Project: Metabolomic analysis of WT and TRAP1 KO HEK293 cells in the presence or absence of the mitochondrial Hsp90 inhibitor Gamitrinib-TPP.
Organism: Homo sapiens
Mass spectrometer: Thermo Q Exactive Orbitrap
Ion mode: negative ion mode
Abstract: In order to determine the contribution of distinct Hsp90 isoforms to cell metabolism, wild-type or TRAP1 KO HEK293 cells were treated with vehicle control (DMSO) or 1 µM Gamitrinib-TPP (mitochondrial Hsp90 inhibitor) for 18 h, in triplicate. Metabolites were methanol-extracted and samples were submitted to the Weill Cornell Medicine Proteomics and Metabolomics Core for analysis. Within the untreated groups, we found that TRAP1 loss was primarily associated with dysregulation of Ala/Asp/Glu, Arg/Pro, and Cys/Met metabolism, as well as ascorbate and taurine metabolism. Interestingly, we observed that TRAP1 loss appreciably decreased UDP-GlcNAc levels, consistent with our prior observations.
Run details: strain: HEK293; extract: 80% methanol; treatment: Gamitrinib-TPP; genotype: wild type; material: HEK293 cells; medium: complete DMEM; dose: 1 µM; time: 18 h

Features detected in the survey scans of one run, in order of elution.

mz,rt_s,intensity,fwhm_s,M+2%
426.961,504,2.6e4,20,-
305.023,505,2.4e5,30,-
299.007,505,1.6e5,25,-
141.011,505,7.6e4,40,-
204.000,505,4.3e4,18,-
410.988,505,4.2e4,22,-
320.997,505,3.6e4,76,-
390.001,505,2.5e4,17,-
235.040,505,2.3e4,12,-
236.992,506,1.3e5,96,-
214.022,506,8.8e4,15,-
278.987,506,3.6e4,27,-
403.000,506,2.8e4,21,-
201.049,507,2.4e5,9,-
174.030,507,5.5e4,10,-
236.004,507,5.2e4,13,-
504.093,507,4.0e4,9,-
520.069,507,2.9e4,6,-
280.078,509,1.1e5,11,-
422.090,509,6.3e4,10,-
152.002,509,4.9e4,20,-
336.964,509,4.0e4,25,-
362.081,509,3.4e4,10,-
438.067,509,2.9e4,9,-
307.998,509,2.6e4,23,-
169.051,509,2.5e4,16,-
199.034,510,8.0e4,8,-
255.133,510,4.3e4,8,-
356.064,510,3.8e4,11,-
253.117,510,3.5e4,8,-
502.077,510,2.3e4,6,-
340.087,511,8.2e4,12,-
212.060,511,6.9e4,16,-
274.061,511,5.7e4,11,-
420.074,511,3.9e4,8,-
172.015,511,3.1e4,15,-
196.059,513,2.8e5,15,-
116.075,513,1.0e5,15,-
278.062,513,7.3e4,13,-
116.106,513,4.0e4,5,-
